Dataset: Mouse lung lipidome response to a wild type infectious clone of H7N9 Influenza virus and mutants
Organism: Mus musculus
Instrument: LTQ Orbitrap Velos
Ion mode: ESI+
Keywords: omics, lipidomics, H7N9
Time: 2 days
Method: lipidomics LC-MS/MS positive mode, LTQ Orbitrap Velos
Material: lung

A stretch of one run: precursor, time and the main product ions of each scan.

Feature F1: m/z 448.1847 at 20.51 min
strong (>30%): 372.104 404.118
medium (5-30%): 361.186 371.114 393.166 403.293 431.266

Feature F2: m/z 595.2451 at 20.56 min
strong (>30%): 184.094 537.379 576.781 577.417 586.511
medium (5-30%): 185.060 195.011 334.998 351.247 365.292 401.311 421.506 449.325 451.247 454.410 465.080 476.727 478.817 481.284 483.413 489.180 490.469 493.340 501.304 505.573 519.504 531.586 532.450 535.244 536.442 539.487 549.530 550.499 559.348 564.672 578.372

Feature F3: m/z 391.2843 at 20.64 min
strong (>30%): 113.027 148.944 279.105
medium (5-30%): 71.080 166.947 261.010 373.283

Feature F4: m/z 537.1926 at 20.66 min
strong (>30%): 377.056 433.159 481.112 520.031
medium (5-30%): 280.992 282.010 364.238 365.221 504.122 518.436
weak (<5%): 377.670

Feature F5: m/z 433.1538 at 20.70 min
strong (>30%): 377.037
medium (5-30%): 244.915 318.798 320.880 322.902 378.062 415.244 433.158

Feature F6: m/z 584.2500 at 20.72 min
strong (>30%): 377.092 433.154
medium (5-30%): 244.998 321.029 434.157 435.160
weak (<5%): 378.094 379.097

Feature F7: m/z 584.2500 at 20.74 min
strong (>30%): 433.136
medium (5-30%): 434.108 435.230 539.199

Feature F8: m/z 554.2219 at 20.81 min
strong (>30%): 491.427 509.361 536.382 537.378
medium (5-30%): 327.234 413.295 433.211 449.294 450.142 455.228 473.368 477.432 480.155 494.209 496.268 510.430 511.294 518.201 519.490 535.540
weak (<5%): 221.027 229.174 383.280 421.454 467.381 493.273 497.678 543.106

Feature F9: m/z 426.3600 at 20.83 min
strong (>30%): 367.310 381.267
medium (5-30%): 139.125 195.199 227.133 241.132 247.280 255.160 265.205 269.183 283.193 297.234 311.294 313.338 325.307 345.272 363.262 368.264 408.266 409.361
weak (<5%): 157.007 369.171 382.186

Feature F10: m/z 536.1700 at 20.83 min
strong (>30%): 149.045 173.081 184.073 281.051 299.062 415.036
medium (5-30%): 104.107 167.055 221.084 223.063 239.095 341.018 344.976 359.029 364.261 503.107
weak (<5%): 326.965 518.364

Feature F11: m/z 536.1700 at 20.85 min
strong (>30%): 364.245 503.099 518.504 519.168
medium (5-30%): 183.997 280.995

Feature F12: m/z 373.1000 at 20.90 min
strong (>30%): 283.263 287.006
medium (5-30%): 268.996 284.267 285.009 286.010 357.068

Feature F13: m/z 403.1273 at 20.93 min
strong (>30%): 283.263
medium (5-30%): 123.041 202.218 267.267 284.266 343.195 384.344
weak (<5%): 256.908 311.271 336.366 373.213

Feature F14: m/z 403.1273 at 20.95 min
strong (>30%): 283.242 284.212 329.102 358.158 385.273
medium (5-30%): 137.064 179.147 197.005 202.237 211.079 215.078 234.974 249.174 251.192 255.189 267.303 269.103 287.073 298.116 299.163 304.317 312.204 321.067 326.997 340.295 343.171 344.262 345.043 357.143 361.301 367.274 384.388 386.233 387.196
weak (<5%): 217.081 347.316

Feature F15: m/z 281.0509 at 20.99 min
strong (>30%): 263.200 264.255
medium (5-30%): 105.141 165.153 179.204 221.086 235.126 245.184 246.286
weak (<5%): 123.136 195.120 206.051

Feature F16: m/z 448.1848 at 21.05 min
strong (>30%): 371.075 403.043
medium (5-30%): 141.115 290.193 293.273 385.215 430.269 431.191 432.061
weak (<5%): 403.993

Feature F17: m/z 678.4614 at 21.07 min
strong (>30%): 184.073
medium (5-30%): 133.086 467.159
weak (<5%): 291.233 341.307

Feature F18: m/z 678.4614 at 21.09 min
strong (>30%): 620.435
medium (5-30%): 184.028 493.518 633.387 660.348 661.490
weak (<5%): 642.339

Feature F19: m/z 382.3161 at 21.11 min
strong (>30%): 103.078 175.001 337.203 364.291
medium (5-30%): 319.247 365.283
weak (<5%): 301.243

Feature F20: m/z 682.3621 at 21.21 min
strong (>30%): 581.242 637.305
medium (5-30%): 525.180 582.246 638.308
weak (<5%): 393.087 526.184

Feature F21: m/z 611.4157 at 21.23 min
strong (>30%): 149.045 221.084 222.085 239.095 281.051 285.010 286.010 299.061 300.063 355.069 356.070 401.984
medium (5-30%): 100.112 147.066 150.044 167.055 184.072 225.043 240.096 266.999 267.999 282.051 326.965 344.977 345.977 400.986 416.036 418.994 419.997 525.161
weak (<5%): 226.041 327.967 447.853 485.247 522.945 599.728

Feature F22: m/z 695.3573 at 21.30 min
strong (>30%): 305.193 412.224 417.875 510.546 532.509 552.668 609.283 649.693
medium (5-30%): 184.086 347.319 407.220 431.441 495.323 539.142

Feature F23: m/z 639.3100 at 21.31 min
strong (>30%): 527.185 583.248
medium (5-30%): 338.027 393.085 394.089 395.092 526.183 582.246 639.308
weak (<5%): 337.022 339.029 471.123

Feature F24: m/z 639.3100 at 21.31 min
strong (>30%): 582.355 583.242
medium (5-30%): 581.402 583.931

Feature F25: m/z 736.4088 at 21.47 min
strong (>30%): 184.086 718.476 719.102
medium (5-30%): 184.936 551.575 595.507 637.409 676.300 691.491 704.640 719.869
weak (<5%): 638.330

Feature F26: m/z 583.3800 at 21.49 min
strong (>30%): 219.174 527.186
medium (5-30%): 337.024 338.027 339.029 393.087 394.090 395.092 470.120 471.123 526.184
weak (<5%): 147.117

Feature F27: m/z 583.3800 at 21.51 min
strong (>30%): 219.116 527.205
medium (5-30%): 219.749 526.231 527.875

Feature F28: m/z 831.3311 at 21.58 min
strong (>30%): 116.968 184.073 195.036
medium (5-30%): 104.107 185.079 207.998 223.020 258.304 274.230 296.077 299.789 517.030 525.162 560.791 602.190 656.885 740.166
weak (<5%): 802.383

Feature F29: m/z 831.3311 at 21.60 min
strong (>30%): 194.955
medium (5-30%): 645.495 646.581 812.595 813.497
weak (<5%): 771.493 786.628

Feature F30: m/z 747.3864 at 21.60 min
strong (>30%): 184.073
medium (5-30%): 113.869 185.078 413.040 463.222 465.240 519.816 555.980 651.950 662.307
weak (<5%): 177.873 300.280 652.013

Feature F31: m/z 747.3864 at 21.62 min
strong (>30%): 184.098 606.611 649.637 729.438 730.487
medium (5-30%): 185.071 255.277 275.149 341.420 371.107 387.266 443.542 463.225 473.425 485.471 493.262 560.134 564.398 586.515 601.541 604.581 615.461 642.349 656.641 659.469 662.429 665.545 674.218 687.542 691.395 700.686 702.432 704.189 705.699 712.698 718.541

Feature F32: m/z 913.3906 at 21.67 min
strong (>30%): 653.550 659.299 728.567 825.614 826.648 853.529 894.820 895.826
medium (5-30%): 277.127 313.223 505.396 520.508 555.449 569.475 593.626 615.655 632.414 637.547 644.552 651.799 652.452 672.518 738.462 773.643 793.401 828.410 839.128 850.684 855.142 855.794 865.056 867.629 869.808 877.940 878.688 881.396

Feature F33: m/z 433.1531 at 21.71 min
strong (>30%): 320.938 335.122 377.044
medium (5-30%): 215.051 271.163 279.040 322.878
weak (<5%): 244.978

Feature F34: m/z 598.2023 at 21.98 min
strong (>30%): 535.150
medium (5-30%): 341.295 449.099 503.100 517.391 521.077 542.297 553.488 580.171 581.397
weak (<5%): 370.206 475.451 494.255 536.301 552.846

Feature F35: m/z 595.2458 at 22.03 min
strong (>30%): 419.269 449.389 454.416 535.131 537.424 550.466 576.777 577.583 578.400
medium (5-30%): 169.105 315.086 335.341 341.266 351.229 365.290 413.214 417.307 443.201 465.371 477.382 479.048 488.073 497.546 505.548 507.368 513.266 514.304 519.436 523.570 531.296 538.584 539.336 549.770 559.173 560.082 586.495

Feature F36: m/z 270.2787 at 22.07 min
strong (>30%): 158.129 252.192
medium (5-30%): 253.166

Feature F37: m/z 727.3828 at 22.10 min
strong (>30%): 369.183 613.268 669.329
medium (5-30%): 184.073 189.033 219.174 468.740 557.204 607.563 629.538 650.474 664.625 727.373
weak (<5%): 105.018 267.777 283.106 291.827 298.057 315.304 468.474

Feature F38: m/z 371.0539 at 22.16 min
strong (>30%): 259.247 329.024 355.087
medium (5-30%): 106.063 128.976 146.936 194.975 241.101 294.983 311.048 352.409 353.148
weak (<5%): 326.215

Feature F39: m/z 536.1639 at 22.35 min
strong (>30%): 149.045 281.051 299.062 415.036
medium (5-30%): 104.107 167.055 184.073 221.084 223.063 239.095 326.965 341.018 344.976 359.028
weak (<5%): 147.066 173.081 225.042

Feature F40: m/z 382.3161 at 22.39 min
strong (>30%): 103.061 175.064 364.278
medium (5-30%): 290.259 337.253 365.308
